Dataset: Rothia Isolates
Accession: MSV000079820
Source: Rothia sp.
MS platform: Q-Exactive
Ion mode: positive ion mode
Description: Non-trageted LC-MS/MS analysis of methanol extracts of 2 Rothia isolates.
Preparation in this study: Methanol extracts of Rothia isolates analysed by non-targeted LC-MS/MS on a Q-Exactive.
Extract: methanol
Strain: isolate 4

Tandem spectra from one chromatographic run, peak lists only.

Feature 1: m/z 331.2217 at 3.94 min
mz: 87.045 95.087 100.113 104.994 128.955 149.061 269.145 291.200 291.234 331.222
Abund: 21 17 10 50 5 6 6 6 36 999

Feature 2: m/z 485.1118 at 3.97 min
mz: 85.102 87.045 89.061 121.066 133.087 165.093 172.097 254.103 315.180 485.112
Abund: 56 66 155 103 84 104 172 90 242 999

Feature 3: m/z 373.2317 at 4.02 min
mz: 90.977 95.087 109.103 305.250 309.279 310.281 311.263 327.227 328.230 373.236
Abund: 614 56 51 51 105 60 61 999 288 323

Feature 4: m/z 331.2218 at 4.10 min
mz: 81.071 87.045 95.087 100.113 109.102 123.118 128.955 287.241 291.235 331.222
Abund: 14 32 31 22 12 14 14 12 47 999

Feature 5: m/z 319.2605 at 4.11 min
mz: 81.071 95.087 107.087 109.103 113.060 114.065 121.102 123.118 149.025 184.889
Abund: 166 296 202 188 999 210 188 150 138 801

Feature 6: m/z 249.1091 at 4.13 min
mz: 81.071 86.061 87.046 95.087 105.071 109.102 135.118 193.124 231.212 249.113
Abund: 301 353 373 283 244 150 205 137 141 999

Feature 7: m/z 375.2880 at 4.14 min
mz: 81.071 87.045 90.977 95.087 109.103 121.102 331.228 331.266 335.259 375.287
Abund: 23 46 80 24 18 18 19 55 38 999

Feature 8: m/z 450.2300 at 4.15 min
mz: 89.061 111.046 155.070 156.076 173.081 217.107 315.196 389.187 433.207 434.211
Abund: 80 120 999 101 157 170 165 116 812 210

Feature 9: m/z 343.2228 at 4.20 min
mz: 81.071 83.087 87.045 89.061 90.978 95.087 109.102 163.077 302.149 343.223
Abund: 71 77 244 91 67 83 61 90 66 999

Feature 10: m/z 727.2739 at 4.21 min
mz: 90.977 659.179 659.286 660.290 661.293
Abund: 160 35 999 451 58

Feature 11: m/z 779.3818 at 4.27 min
mz: 163.170 258.125 259.896 287.235 429.884 573.529 779.383
Abund: 19 21 20 18 23 22 999

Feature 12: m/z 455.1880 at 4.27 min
mz: 87.045 172.099 184.889 252.881 320.868 413.273 414.275 437.212 455.188
Abund: 16 6 62 34 14 15 7 8 999

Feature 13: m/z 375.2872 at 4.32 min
mz: 87.045 90.977 95.087 156.140 331.262 333.282 334.284 335.262 336.123 375.287
Abund: 33 112 17 36 49 73 22 26 20 999

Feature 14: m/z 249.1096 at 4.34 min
mz: 81.071 86.061 87.045 90.978 95.087 107.087 109.103 124.088 135.118 249.113
Abund: 173 219 240 123 265 107 242 92 77 999

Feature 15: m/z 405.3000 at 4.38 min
mz: 81.071 83.087 87.045 95.087 98.985 109.102 155.010 359.299 361.275 405.296
Abund: 88 81 99 87 98 86 319 105 47 999

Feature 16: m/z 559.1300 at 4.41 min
mz: 89.061 148.051 158.118 189.144 218.922 358.075 453.431 519.272 559.131
Abund: 27 13 14 15 20 19 17 27 999

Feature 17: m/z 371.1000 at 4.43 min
mz: 81.071 90.977 91.058 95.087 268.983 285.010 286.014 309.279 327.233 355.070
Abund: 188 281 999 180 160 556 133 239 156 331

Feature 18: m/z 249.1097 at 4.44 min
mz: 81.071 86.061 87.045 90.978 95.087 109.102 121.102 124.088 137.134 249.109
Abund: 152 298 398 149 297 109 98 126 104 999

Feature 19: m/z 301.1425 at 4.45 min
mz: 81.071 83.087 90.978 95.087 97.102 109.103 113.060 239.204 256.267 285.227
Abund: 63 68 71 156 66 162 999 242 150 71

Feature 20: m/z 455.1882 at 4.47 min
mz: 81.071 90.978 184.889 252.876 320.864 387.214 387.256 413.268 414.276 455.188
Abund: 8 9 117 77 38 8 10 15 22 999

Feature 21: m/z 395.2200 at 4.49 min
mz: 116.972 173.010 174.990 177.006 189.006 331.177 333.173 349.195 349.241 351.184
Abund: 419 688 837 438 867 973 370 999 356 392

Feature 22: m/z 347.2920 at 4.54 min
mz: 81.071 83.087 87.045 90.978 95.087 109.102 184.891 303.234 303.270 331.305
Abund: 752 448 403 358 999 758 353 805 737 377

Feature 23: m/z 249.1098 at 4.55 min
mz: 81.071 86.061 87.045 90.978 95.087 124.088 149.134 171.115 182.896 249.113
Abund: 322 287 551 125 298 210 91 123 115 999

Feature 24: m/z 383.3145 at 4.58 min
mz: 81.071 83.086 95.087 97.103 109.103 121.102 315.195 343.225 349.309 383.314
Abund: 80 42 79 55 68 48 57 101 101 999

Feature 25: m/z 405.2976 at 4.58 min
mz: 87.045 95.087 109.103 135.004 155.010 155.072 184.075 359.298 389.181 405.295
Abund: 120 122 117 62 275 114 53 94 162 999

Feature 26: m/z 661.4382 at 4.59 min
mz: 89.061 240.121 252.880 312.142 313.148 320.866 400.290 444.314 561.399 661.440
Abund: 38 112 40 207 19 17 37 18 21 999

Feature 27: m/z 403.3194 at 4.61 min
mz: 80.949 81.071 87.045 90.978 97.102 129.020 157.015 359.259 359.298 403.319
Abund: 30 26 136 27 27 91 26 29 94 999

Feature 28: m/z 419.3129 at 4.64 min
mz: 80.948 87.045 90.978 148.984 158.966 202.111 216.923 226.955 373.315 419.314
Abund: 202 279 284 130 143 102 183 108 115 999

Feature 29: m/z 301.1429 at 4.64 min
mz: 81.071 88.077 95.087 109.102 113.060 123.118 230.249 239.204 256.267 285.225
Abund: 101 78 285 104 999 175 80 246 206 175

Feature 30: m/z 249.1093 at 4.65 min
mz: 81.071 86.061 87.045 90.978 109.102 111.045 124.088 125.091 161.098 182.896
Abund: 704 630 999 620 350 195 364 272 229 218

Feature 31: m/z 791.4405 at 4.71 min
mz: 89.061 184.076 308.150 407.222 435.215 534.287 605.560 606.312 672.949 791.440
Abund: 46 158 50 37 50 43 161 41 34 999

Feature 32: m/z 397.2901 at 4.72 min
mz: 81.071 83.087 87.046 95.087 109.103 162.999 331.154 363.332 379.322 397.292
Abund: 81 86 98 111 98 69 36 110 68 999

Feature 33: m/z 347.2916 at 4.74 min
mz: 87.045 90.978 95.087 109.102 121.103 135.118 173.071 184.891 303.201 303.234
Abund: 999 488 932 287 331 281 411 463 601 968

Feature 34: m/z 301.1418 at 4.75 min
mz: 81.071 90.978 95.087 107.087 113.060 114.064 163.000 184.890 239.202 256.267
Abund: 89 226 84 64 999 79 192 141 133 154

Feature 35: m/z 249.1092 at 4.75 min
mz: 81.071 86.061 87.045 90.978 95.087 124.089 125.091 147.118 182.898 249.113
Abund: 105 399 523 496 122 347 108 130 350 999

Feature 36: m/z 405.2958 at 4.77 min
mz: 87.045 95.086 135.004 155.012 155.072 184.892 359.299 361.277 389.187 405.296
Abund: 185 65 88 116 115 94 98 47 119 999

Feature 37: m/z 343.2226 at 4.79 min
mz: 80.948 87.045 89.061 90.978 95.087 105.035 148.984 281.252 299.200 343.223
Abund: 198 426 105 244 131 90 111 154 57 999

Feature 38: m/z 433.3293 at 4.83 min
mz: 87.045 90.978 155.070 162.997 173.083 184.891 230.989 387.330 389.309 433.328
Abund: 62 55 279 147 47 44 59 79 62 999

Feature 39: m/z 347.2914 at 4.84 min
mz: 87.046 90.978 95.087 109.102 173.070 175.151 184.891 213.013 303.200 303.235
Abund: 791 999 342 288 254 204 695 348 302 999

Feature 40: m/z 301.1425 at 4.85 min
mz: 88.077 90.978 95.087 109.103 113.060 163.000 184.890 239.204 256.265 285.224
Abund: 73 189 156 173 999 212 72 83 79 71

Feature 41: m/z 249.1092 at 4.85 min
mz: 81.071 86.061 87.045 90.977 95.087 111.045 124.088 125.091 182.897 237.022
Abund: 129 185 803 999 106 104 149 240 501 107

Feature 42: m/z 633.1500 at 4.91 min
mz: 90.977 158.966 226.951 362.934 633.149
Abund: 188 215 513 59 999

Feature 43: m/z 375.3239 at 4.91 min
mz: 80.949 87.045 90.978 95.087 135.118 148.984 158.965 331.265 331.299 336.127
Abund: 194 298 999 296 214 207 333 473 220 200

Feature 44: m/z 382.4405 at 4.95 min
mz: 83.087 87.045 95.087 97.102 184.891 214.256 315.190 336.900 343.222 382.441
Abund: 43 20 58 38 41 65 115 59 98 999

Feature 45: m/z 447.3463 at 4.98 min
mz: 87.045 90.978 109.102 184.889 242.851 252.880 401.343 402.346 403.327 447.345
Abund: 81 76 42 283 92 78 147 36 42 999

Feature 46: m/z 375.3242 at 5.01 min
mz: 87.045 90.978 95.087 109.103 121.104 135.118 137.134 172.098 331.266 335.223
Abund: 844 999 816 273 303 304 272 378 861 283

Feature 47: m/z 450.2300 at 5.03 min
mz: 89.061 111.046 155.070 156.076 173.081 217.107 315.191 389.182 433.206 434.210
Abund: 85 127 999 86 234 175 140 115 844 224

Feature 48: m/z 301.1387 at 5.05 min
mz: 90.978 109.102 113.060 114.064 148.984 162.909 163.000 239.204 256.265 265.218
Abund: 206 125 999 76 56 54 189 153 63 73

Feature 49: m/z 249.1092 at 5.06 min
mz: 86.061 87.045 90.978 95.087 101.061 124.088 125.091 182.897 241.798 249.113
Abund: 207 948 645 135 162 213 162 637 125 999

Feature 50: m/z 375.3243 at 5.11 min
mz: 87.045 90.978 95.087 123.118 148.983 174.078 331.266 333.280 335.163 375.324
Abund: 20 44 21 18 15 15 44 15 14 999

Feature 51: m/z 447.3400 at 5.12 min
mz: 87.045 90.978 95.087 158.966 177.016 184.889 252.881 401.340 403.324 447.344
Abund: 118 106 37 55 38 268 96 166 41 999

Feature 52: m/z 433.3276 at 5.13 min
mz: 87.046 90.978 149.025 155.070 162.998 230.987 387.331 393.297 394.309 433.328
Abund: 115 130 130 413 361 95 117 864 126 999

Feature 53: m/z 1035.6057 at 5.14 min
mz: 86.116 131.993 274.873 357.724 719.367 767.040 838.532 949.710 1035.605
Abund: 10 12 11 13 15 17 16 13 999

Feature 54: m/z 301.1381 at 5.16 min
mz: 90.977 95.087 109.102 113.060 114.064 162.998 239.204 256.267 265.220 285.225
Abund: 227 78 60 999 111 233 153 154 53 56

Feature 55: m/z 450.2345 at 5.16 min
mz: 89.061 111.046 155.070 156.075 173.083 217.106 315.190 389.188 433.206 434.211
Abund: 97 133 999 80 220 143 147 95 984 245

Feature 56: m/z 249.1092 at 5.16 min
mz: 81.071 86.061 87.045 90.978 97.897 101.062 124.088 125.091 182.883 182.897
Abund: 222 299 999 852 146 143 193 223 158 820

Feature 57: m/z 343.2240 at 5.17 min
mz: 80.948 87.045 89.061 90.977 95.087 107.968 148.983 163.078 281.247 343.223
Abund: 205 313 80 199 112 104 94 152 200 999

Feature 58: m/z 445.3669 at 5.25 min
mz: 87.045 90.978 91.058 175.036 184.889 252.880 310.886 359.033 401.346 445.367
Abund: 26 36 30 29 190 33 37 29 73 999

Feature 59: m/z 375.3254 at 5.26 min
mz: 81.071 83.087 87.045 90.978 95.086 148.983 331.228 331.265 370.952 375.329
Abund: 24 38 56 87 72 36 52 113 24 999

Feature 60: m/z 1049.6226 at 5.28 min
mz: 264.255 353.002 468.825 526.721 584.434 793.638 1049.622
Abund: 13 13 16 14 13 16 999

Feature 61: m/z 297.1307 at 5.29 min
mz: 87.045 90.977 109.103 135.003 162.998 172.098 173.103 184.889 279.236 297.130
Abund: 120 108 75 99 618 74 78 417 72 999

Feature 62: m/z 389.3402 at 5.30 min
mz: 87.045 95.087 149.023 167.034 184.889 185.891 188.094 252.876 345.281 389.340
Abund: 64 39 772 87 312 62 53 103 47 999

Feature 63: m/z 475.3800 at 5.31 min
mz: 89.061 133.087 235.056 291.115 347.176 348.184 403.247 429.374 431.359 475.378
Abund: 103 54 157 218 487 43 151 159 102 999

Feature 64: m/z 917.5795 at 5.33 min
mz: 88.896 89.061 390.982 917.579
Abund: 20 23 22 999

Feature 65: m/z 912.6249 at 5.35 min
mz: 85.030 97.029 109.030 127.041 145.052 187.060 369.270 385.264 387.281 399.280
Abund: 241 92 99 203 285 999 255 198 171 177

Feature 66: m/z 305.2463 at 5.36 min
mz: 90.977 95.087 107.086 133.102 159.118 201.167 261.186 269.230 287.237 288.244
Abund: 917 551 255 444 261 765 274 672 999 289

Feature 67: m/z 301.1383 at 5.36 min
mz: 90.978 95.087 109.102 113.060 114.064 163.000 239.168 239.205 256.265 283.266
Abund: 175 42 48 999 55 131 42 171 51 43

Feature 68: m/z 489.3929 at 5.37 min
mz: 90.978 148.984 216.924 216.972 226.955 284.819 443.393 444.395 445.367 489.395
Abund: 228 206 62 64 126 132 157 57 188 999

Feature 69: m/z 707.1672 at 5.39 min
mz: 89.061 133.087 177.113 333.109 453.502 707.168
Abund: 59 57 45 49 54 999

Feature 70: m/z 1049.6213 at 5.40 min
mz: 347.100 365.105 725.521 733.367 734.376 887.592 1049.621
Abund: 12 21 8 29 6 13 999

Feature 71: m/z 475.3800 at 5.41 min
mz: 87.045 89.061 235.055 291.119 347.183 403.246 429.371 430.378 459.309 475.377
Abund: 33 66 38 112 203 106 157 33 27 999

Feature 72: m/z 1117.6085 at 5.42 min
mz: 267.047 583.195 647.965 807.420 808.412 1049.619 1050.622 1051.640 1071.622 1072.616
Abund: 123 61 46 203 71 999 654 78 177 79

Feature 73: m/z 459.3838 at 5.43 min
mz: 81.071 87.045 89.061 90.978 95.087 184.890 291.118 347.180 415.363 459.382
Abund: 21 28 23 26 18 19 53 44 65 999

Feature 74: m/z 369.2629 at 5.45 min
mz: 81.035 81.071 83.087 95.087 109.103 123.118 327.236 335.300 353.342 369.261
Abund: 150 191 159 268 197 151 260 228 278 999

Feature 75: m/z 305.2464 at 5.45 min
mz: 81.071 90.978 95.087 109.102 121.102 159.119 201.167 227.182 269.230 287.236
Abund: 396 330 215 192 202 142 556 137 415 999

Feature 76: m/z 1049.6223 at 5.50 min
mz: 727.358 754.841 820.150 981.569 1041.779 1049.621
Abund: 27 23 29 30 26 999

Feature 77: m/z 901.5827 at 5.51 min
mz: 86.986 113.052 139.844 162.977 301.094 532.880 743.557 881.147 901.584
Abund: 20 19 18 21 30 21 22 22 999

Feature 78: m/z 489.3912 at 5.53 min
mz: 89.061 95.087 97.103 121.102 133.087 216.972 443.388 444.401 445.370 489.393
Abund: 22 36 20 22 21 19 152 36 65 999

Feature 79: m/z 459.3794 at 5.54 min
mz: 87.045 89.061 95.087 127.852 133.087 156.140 272.152 347.181 415.361 459.381
Abund: 46 30 28 20 39 22 30 62 83 999

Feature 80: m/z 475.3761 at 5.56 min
mz: 87.045 89.061 143.171 235.053 291.119 347.178 403.241 429.378 430.378 475.374
Abund: 51 67 41 59 131 271 89 193 43 999

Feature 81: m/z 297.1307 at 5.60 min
mz: 87.045 90.978 95.087 109.103 135.004 162.998 173.102 184.889 279.237 297.131
Abund: 121 59 81 69 100 486 68 139 95 999

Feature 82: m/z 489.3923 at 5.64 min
mz: 81.071 90.978 95.087 148.982 216.973 284.960 443.392 444.397 445.371 489.392
Abund: 26 33 26 118 68 39 136 27 28 999

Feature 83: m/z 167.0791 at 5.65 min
mz: 85.029 86.061 87.045 98.062 109.077 120.082 123.118 124.089 125.084 167.079
Abund: 24 19 501 17 81 122 20 218 79 999

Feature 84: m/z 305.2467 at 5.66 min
mz: 81.071 90.978 95.086 107.087 119.087 133.102 201.167 269.231 287.236 288.244
Abund: 201 153 219 141 159 154 539 429 999 372

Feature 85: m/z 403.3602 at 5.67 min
mz: 81.071 87.045 95.086 121.103 129.020 133.103 158.084 202.109 359.296 403.359
Abund: 45 182 61 46 55 50 46 65 70 999

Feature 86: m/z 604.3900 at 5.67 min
mz: 87.045 121.067 163.077 177.127 178.134 207.101 208.107 219.142 263.164 264.171
Abund: 322 123 131 999 119 477 45 43 570 107

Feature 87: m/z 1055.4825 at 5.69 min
mz: 91.059 93.914 94.012 261.991 290.015 299.064 394.086 887.569 888.573 889.576
Abund: 46 36 40 42 47 75 47 999 680 118

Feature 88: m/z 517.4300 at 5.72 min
mz: 81.071 83.087 95.086 203.916 382.911 445.418 471.424 472.428 473.399 517.428
Abund: 37 38 41 33 33 34 185 50 123 999

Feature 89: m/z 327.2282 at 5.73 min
mz: 81.071 85.066 89.061 90.977 95.087 103.076 151.088 293.251 311.264 311.297
Abund: 303 127 160 999 133 151 224 469 143 201

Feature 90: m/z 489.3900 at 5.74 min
mz: 87.045 89.060 95.087 386.847 419.716 433.231 443.394 444.398 489.394
Abund: 36 36 63 37 32 31 145 34 999

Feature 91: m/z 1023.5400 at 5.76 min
mz: 887.569 888.572 889.592
Abund: 999 527 118

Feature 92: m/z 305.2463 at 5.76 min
mz: 95.086 107.087 121.102 133.103 201.166 261.184 269.230 270.235 287.242 288.243
Abund: 262 219 225 225 279 153 707 165 999 168

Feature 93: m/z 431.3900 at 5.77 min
mz: 87.045 89.061 90.977 93.071 95.087 123.118 155.072 158.966 226.951 431.392
Abund: 159 41 420 35 58 34 151 366 280 999

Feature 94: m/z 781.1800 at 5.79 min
mz: 87.045 91.059 122.981 154.154 173.133 218.238 299.068 301.064 491.936 781.185
Abund: 59 132 58 55 54 54 75 76 74 999

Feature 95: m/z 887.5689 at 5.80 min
mz: 725.515 726.534 887.569
Abund: 17 12 999

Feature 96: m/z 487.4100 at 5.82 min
mz: 81.071 89.061 133.087 148.983 216.971 284.959 316.192 373.231 443.393 487.413
Abund: 26 34 20 33 28 19 18 18 79 999

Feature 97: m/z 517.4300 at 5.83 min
mz: 85.951 95.086 130.900 159.019 315.194 471.425 472.428 473.401 517.425
Abund: 19 27 20 19 79 138 83 29 999

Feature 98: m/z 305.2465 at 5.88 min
mz: 81.071 87.045 93.071 95.087 123.118 170.965 201.166 269.229 287.242 288.245
Abund: 193 206 210 212 199 223 567 281 999 300

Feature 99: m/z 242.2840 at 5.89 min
mz: 83.087 86.061 87.045 90.978 105.035 107.967 142.160 175.036 186.223 242.284
Abund: 29 50 20 68 20 145 44 29 18 999

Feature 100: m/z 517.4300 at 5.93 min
mz: 87.045 95.087 202.880 315.195 341.883 379.250 471.426 472.426 473.399 517.423
Abund: 30 23 21 38 22 21 115 40 21 999
